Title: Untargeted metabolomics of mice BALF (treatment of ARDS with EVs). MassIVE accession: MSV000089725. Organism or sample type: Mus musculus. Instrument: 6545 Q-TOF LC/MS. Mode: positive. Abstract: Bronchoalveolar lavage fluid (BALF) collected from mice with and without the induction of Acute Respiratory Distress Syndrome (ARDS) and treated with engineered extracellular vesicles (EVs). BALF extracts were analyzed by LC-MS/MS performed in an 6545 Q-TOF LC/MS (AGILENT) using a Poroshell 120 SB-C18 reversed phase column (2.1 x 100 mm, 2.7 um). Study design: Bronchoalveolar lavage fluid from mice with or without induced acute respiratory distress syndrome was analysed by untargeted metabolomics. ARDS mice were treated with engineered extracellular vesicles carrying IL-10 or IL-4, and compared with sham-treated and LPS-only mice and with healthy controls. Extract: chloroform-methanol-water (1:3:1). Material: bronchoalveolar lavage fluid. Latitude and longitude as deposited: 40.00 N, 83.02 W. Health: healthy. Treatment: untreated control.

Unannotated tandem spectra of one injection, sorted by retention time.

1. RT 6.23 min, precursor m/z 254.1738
80.0485 : 9; 84.9601 : 41; 126.9092 : 5; 136.0730 : 100; 141.0890 : 51
148.8535 : 7; 161.8704 : 22; 177.9379 : 18; 188.8751 : 7; 204.8890 : 10
209.0461 : 16; 209.8917 : 8; 212.8962 : 21; 236.9285 : 14

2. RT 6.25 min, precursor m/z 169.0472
58.9601 : 6; 71.0496 : 6; 108.9667 : 10; 118.9210 : 67; 119.0079 : 16
120.9758 : 6; 133.0267 : 6; 136.9311 : 100; 137.0109 : 11; 144.9771 : 12
153.0205 : 5; 167.0106 : 12

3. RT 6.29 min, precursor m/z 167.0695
84.9588 : 14; 90.9805 : 5; 116.9838 : 5; 120.9716 : 4; 121.0781 : 2
134.8805 : 3; 134.9371 : 5; 134.9587 : 38; 135.0293 : 3; 136.9852 : 7
149.0200 : 7; 150.9959 : 15; 157.9156 : 9; 167.0678 : 100

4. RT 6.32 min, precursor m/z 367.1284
189.0434 : 5; 233.0711 : 12; 277.0978 : 23; 321.1230 : 100

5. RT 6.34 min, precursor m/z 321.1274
145.0169 : 23; 189.0432 : 25; 215.0618 : 14; 233.0696 : 100; 250.9053 : 7
252.9023 : 8; 259.0857 : 22; 276.0553 : 7; 277.0970 : 50; 300.8237 : 9
303.1073 : 8; 303.1425 : 51; 303.8824 : 9; 321.1276 : 95

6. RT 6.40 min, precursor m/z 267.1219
76.9293 : 60; 86.9570 : 16; 128.9863 : 33; 144.0510 : 58; 162.9191 : 21
179.1029 : 100; 191.0703 : 21; 198.9305 : 31; 205.1181 : 47; 209.0767 : 18
216.9447 : 39; 220.8875 : 17; 249.1132 : 42; 267.1215 : 90

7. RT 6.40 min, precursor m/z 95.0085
64.9992 : 3; 76.9290 : 4; 76.9956 : 11; 92.9926 : 20; 95.0086 : 100

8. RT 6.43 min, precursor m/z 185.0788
106.9741 : 33; 113.9613 : 41; 116.9318 : 27; 120.9545 : 59; 121.0053 : 35
122.9706 : 39; 124.9551 : 30; 135.0179 : 66; 136.9836 : 57; 137.0363 : 42
139.0731 : 20; 152.9809 : 100; 168.9184 : 34; 170.8580 : 35

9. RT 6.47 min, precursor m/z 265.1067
69.0676 : 32; 134.0949 : 54; 144.9818 : 53; 159.0400 : 48; 170.9224 : 51
200.8063 : 40; 200.9507 : 38; 221.0762 : 39; 228.9121 : 72; 233.9379 : 34
246.8890 : 64; 246.9175 : 33; 247.0264 : 27; 265.1054 : 100

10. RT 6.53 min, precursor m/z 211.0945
74.9283 : 6; 80.9492 : 18; 84.9597 : 100; 100.1099 : 33; 134.9102 : 28
146.9562 : 23; 153.0551 : 11; 158.0563 : 7; 160.9892 : 41; 167.0390 : 14
174.8810 : 39; 178.9555 : 35; 180.9876 : 9; 181.0029 : 6

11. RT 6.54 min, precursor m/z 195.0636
84.9595 : 100; 86.9533 : 15; 89.0596 : 12; 103.0106 : 11; 107.0483 : 18
118.9481 : 24; 120.0891 : 14; 136.9323 : 14; 147.0149 : 10; 148.9767 : 16
162.0140 : 13; 162.9526 : 22; 169.9115 : 14; 177.0290 : 35

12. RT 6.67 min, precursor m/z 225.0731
61.0357 : 15; 84.9604 : 100; 109.0231 : 33; 109.9912 : 44; 132.9740 : 49
161.9789 : 31; 174.9299 : 23; 174.9656 : 24; 178.9000 : 45; 188.9730 : 37
189.0445 : 60; 192.9368 : 34; 207.0304 : 39; 207.0639 : 41

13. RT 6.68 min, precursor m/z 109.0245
58.9540 : 7; 59.0076 : 18; 60.9873 : 17; 65.0379 : 8; 68.9807 : 11
69.9524 : 17; 75.0005 : 9; 76.9268 : 100; 76.9967 : 71; 79.0114 : 29

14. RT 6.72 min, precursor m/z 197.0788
84.9615 : 50; 98.9899 : 35; 102.9674 : 71; 117.0298 : 45; 133.0254 : 44
134.9227 : 55; 136.9301 : 50; 146.9615 : 45; 148.9644 : 100; 150.9569 : 29
164.9574 : 35; 164.9687 : 25; 178.9780 : 46; 179.0899 : 47

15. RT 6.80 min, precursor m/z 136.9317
86.9564 : 8; 90.9461 : 11; 90.9620 : 2; 93.1239 : 1; 101.0085 : 7
108.9875 : 11; 109.0165 : 1; 118.9242 : 9; 118.9922 : 8; 119.0093 : 21
120.0397 : 1; 121.0271 : 9; 136.9308 : 100

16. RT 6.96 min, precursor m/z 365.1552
189.0437 : 5; 233.0687 : 24; 247.0798 : 3; 259.0835 : 3; 277.0994 : 5
301.1261 : 7; 303.1062 : 3; 321.1227 : 14; 328.8866 : 4; 329.1378 : 3
333.1497 : 3; 346.8596 : 4; 347.1684 : 5; 365.1571 : 100

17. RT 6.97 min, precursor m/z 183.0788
84.9608 : 20; 95.0249 : 40; 102.9700 : 27; 117.0371 : 18; 118.9200 : 15
132.9800 : 11; 136.9292 : 29; 138.0426 : 17; 139.0512 : 66; 145.0172 : 64
146.9580 : 14; 161.0657 : 96; 165.0345 : 11; 183.0788 : 100

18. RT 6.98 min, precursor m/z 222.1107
58.0638 : 23; 58.0775 : 4; 72.0434 : 17; 76.9298 : 6; 144.9785 : 3
150.9212 : 11; 151.0707 : 6; 157.9804 : 12; 160.0416 : 14; 171.9729 : 12
199.9403 : 1; 203.9489 : 7; 222.1110 : 100

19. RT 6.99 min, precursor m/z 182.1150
76.9266 : 2; 126.0548 : 1; 136.0734 : 5; 146.9395 : 5; 148.9465 : 1
182.1153 : 100

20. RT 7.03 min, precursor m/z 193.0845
84.9600 : 61; 85.9616 : 5; 102.9960 : 13; 124.9360 : 12; 149.0084 : 9
156.9563 : 11; 156.9965 : 7; 161.0149 : 11; 174.9702 : 7; 193.0843 : 100

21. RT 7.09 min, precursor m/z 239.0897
134.8937 : 2; 182.9285 : 3; 188.9083 : 4; 192.9704 : 1; 206.8836 : 15
207.0090 : 3; 207.9602 : 11; 211.9192 : 7; 220.8624 : 5; 220.9357 : 5
220.9675 : 11; 220.9973 : 3; 221.0811 : 4; 239.0898 : 100

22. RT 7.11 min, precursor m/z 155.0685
64.9986 : 31; 90.9023 : 100; 90.9792 : 20; 92.9937 : 28; 95.0092 : 72
106.9541 : 34; 109.0738 : 24; 109.1040 : 15; 118.9205 : 56; 122.9295 : 27
123.0052 : 20; 124.9652 : 19; 134.9413 : 18; 136.9292 : 22

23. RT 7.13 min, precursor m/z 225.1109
70.9781 : 12; 84.9599 : 100; 93.0296 : 16; 135.0275 : 12; 137.0939 : 26
160.9386 : 12; 162.9155 : 14; 164.9961 : 20; 174.9967 : 15; 178.9307 : 20
178.9497 : 17; 192.9381 : 16; 206.9640 : 13; 225.1089 : 31

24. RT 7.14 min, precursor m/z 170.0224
62.9833 : 55; 74.9304 : 43; 84.9591 : 34; 94.0236 : 84; 96.9276 : 29
118.9245 : 34; 119.9152 : 100; 120.9509 : 44; 133.0239 : 59; 134.0260 : 41
136.9322 : 43; 138.0189 : 50; 141.1174 : 72; 152.0352 : 36

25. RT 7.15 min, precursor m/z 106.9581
59.0069 : 61; 74.9311 : 98; 75.0021 : 100; 77.0185 : 33; 78.9515 : 4
81.9563 : 5; 88.9543 : 24; 89.0181 : 29; 90.0219 : 4

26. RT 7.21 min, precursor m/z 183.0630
84.9607 : 59; 88.9528 : 26; 118.9200 : 44; 118.9674 : 16; 120.9540 : 24
122.0735 : 24; 124.9044 : 27; 136.9324 : 100; 137.0940 : 16; 150.9204 : 27
162.9351 : 17; 164.9278 : 17; 165.0160 : 20; 181.0521 : 17

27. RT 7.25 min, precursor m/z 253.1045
84.9593 : 23; 90.9008 : 21; 113.9747 : 26; 123.0409 : 15; 176.9401 : 22
177.0402 : 21; 179.0722 : 18; 191.1074 : 19; 202.9082 : 21; 208.9161 : 20
216.9399 : 35; 234.8903 : 24; 236.8396 : 25; 253.1043 : 100

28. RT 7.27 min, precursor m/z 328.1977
70.0272 : 11; 73.0270 : 54; 89.0595 : 100; 124.9946 : 10; 133.0880 : 61
177.1095 : 25; 188.0855 : 10; 220.0624 : 7; 257.9471 : 10; 261.8916 : 10
271.3415 : 15; 278.8913 : 10; 283.1686 : 7; 286.0821 : 14

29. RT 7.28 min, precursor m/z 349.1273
60.0803 : 10; 97.0666 : 11; 145.0166 : 18; 171.0672 : 17; 189.0417 : 13
216.9714 : 27; 260.8938 : 12; 284.8821 : 10; 298.8631 : 13; 303.1118 : 15
312.8982 : 11; 331.1355 : 36; 331.1648 : 14; 349.1280 : 100

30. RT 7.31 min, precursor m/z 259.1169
69.0694 : 21; 84.9601 : 27; 149.0933 : 9; 153.0269 : 38; 163.0027 : 10
168.9296 : 25; 173.0755 : 25; 174.8926 : 29; 185.9102 : 37; 194.8581 : 25
194.9090 : 90; 210.1141 : 34; 215.9947 : 10; 259.1154 : 100
